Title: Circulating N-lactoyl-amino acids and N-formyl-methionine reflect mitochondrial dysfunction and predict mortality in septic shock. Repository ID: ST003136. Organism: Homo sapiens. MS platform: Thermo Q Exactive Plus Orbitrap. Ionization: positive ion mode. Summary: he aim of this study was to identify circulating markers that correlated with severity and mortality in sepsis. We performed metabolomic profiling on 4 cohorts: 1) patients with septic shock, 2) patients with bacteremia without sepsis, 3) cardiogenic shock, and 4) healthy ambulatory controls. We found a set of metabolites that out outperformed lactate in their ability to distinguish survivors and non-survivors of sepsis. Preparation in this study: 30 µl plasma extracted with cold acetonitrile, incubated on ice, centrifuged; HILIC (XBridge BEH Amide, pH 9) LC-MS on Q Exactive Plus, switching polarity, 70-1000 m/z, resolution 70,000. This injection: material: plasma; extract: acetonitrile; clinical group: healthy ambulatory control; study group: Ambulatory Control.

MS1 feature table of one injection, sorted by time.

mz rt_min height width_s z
116.107 5.10 1.1e5 25 -
230.113 5.10 9.9e4 9 -
128.107 5.10 9.5e4 79 -
177.087 5.10 8.5e4 9 -
347.095 5.10 7.4e4 16 -
273.058 5.10 7.2e4 5 -
648.334 5.10 6.8e4 6 -
71.062 5.10 6.7e4 8 -
158.081 5.10 6.4e4 14 -
225.046 5.12 8.8e5 14 -
182.048 5.12 7.2e5 12 -
240.095 5.12 5.9e5 5 -
243.095 5.12 4.2e5 7 -
261.088 5.12 3.9e5 12 -
86.060 5.12 2.5e5 16 -
402.146 5.12 2.3e5 14 -
274.068 5.12 2.1e5 5 -
338.087 5.12 2.1e5 7 -
220.069 5.12 1.8e5 5 -
509.163 5.12 1.5e5 6 -
419.116 5.12 1.5e5 13 -
96.922 5.12 1.3e5 9 -
203.139 5.12 1.2e5 7 -
209.089 5.12 8.2e4 7 -
504.207 5.12 8.0e4 6 -
227.944 5.12 7.8e4 14 -
198.862 5.12 7.7e4 7 -
238.155 5.12 7.4e4 5 -
326.987 5.12 7.1e4 7 -
324.990 5.12 6.9e4 7 -
209.173 5.12 6.8e4 11 -
95.049 5.12 5.2e4 14 -
178.086 5.12 5.0e4 8 -
195.088 5.12 4.7e4 22 -
401.142 5.12 3.7e4 9 -
204.087 5.14 6.5e5 6 -
194.118 5.14 4.5e5 38 -
197.053 5.14 3.5e5 12 -
96.044 5.14 3.4e5 7 -
82.945 5.14 3.3e5 9 -
150.077 5.14 3.2e5 6 -
119.016 5.14 2.8e5 9 -
74.096 5.14 2.8e5 30 -
174.087 5.14 2.6e5 17 -
123.044 5.14 2.6e5 9 -
241.129 5.14 2.6e5 7 -
186.076 5.14 2.3e5 6 -
144.066 5.14 2.0e5 14 -
221.113 5.14 1.9e5 6 -
220.118 5.14 1.6e5 6 -
133.061 5.14 1.6e5 6 -
126.055 5.14 1.6e5 7 -
218.114 5.14 1.5e5 5 -
178.053 5.14 1.4e5 11 -
201.087 5.14 1.4e5 7 -
133.032 5.14 1.3e5 9 -
155.043 5.14 1.2e5 5 -
288.180 5.14 9.8e4 5 -
115.087 5.14 8.1e4 17 -
210.073 5.14 7.9e4 12 -
398.186 5.14 7.7e4 9 -
247.060 5.14 7.6e4 9 -
103.050 5.14 7.5e4 22 -
267.031 5.14 6.9e4 7 -
218.092 5.14 6.4e4 12 -
154.086 5.14 5.7e4 12 -
138.906 5.14 5.6e4 7 -
408.179 5.14 5.3e4 13 -
146.060 5.14 5.1e4 15 -
108.044 5.14 5.0e4 17 -
759.572 5.14 4.9e4 17 -
283.116 5.14 4.8e4 6 -
120.056 5.14 4.6e4 18 -
496.339 5.14 4.4e4 8 -
130.077 5.14 4.3e4 13 -
204.134 5.16 9.1e5 7 -
165.055 5.16 7.9e5 11 1
312.111 5.16 7.1e5 6 -
161.092 5.16 6.2e5 6 -
166.086 5.16 6.2e5 12 -
150.058 5.16 4.3e5 9 -
120.081 5.16 3.6e5 12 -
147.076 5.16 3.5e5 15 1
130.050 5.16 3.1e5 15 -
205.097 5.16 2.2e5 12 -
340.113 5.16 2.2e5 7 -
188.071 5.16 2.1e5 12 -
203.045 5.16 2.1e5 6 -
239.106 5.16 2.0e5 9 -
203.114 5.16 1.8e5 7 -
339.038 5.16 1.8e5 11 -
123.055 5.16 1.7e5 18 -
119.049 5.16 1.6e5 9 -
184.133 5.16 1.5e5 7 -
334.093 5.16 1.5e5 5 -
169.080 5.16 1.4e5 7 -
184.072 5.16 1.3e5 6 -
392.166 5.16 1.2e5 7 -
238.074 5.16 1.1e5 5 -
591.313 5.16 1.1e5 6 -
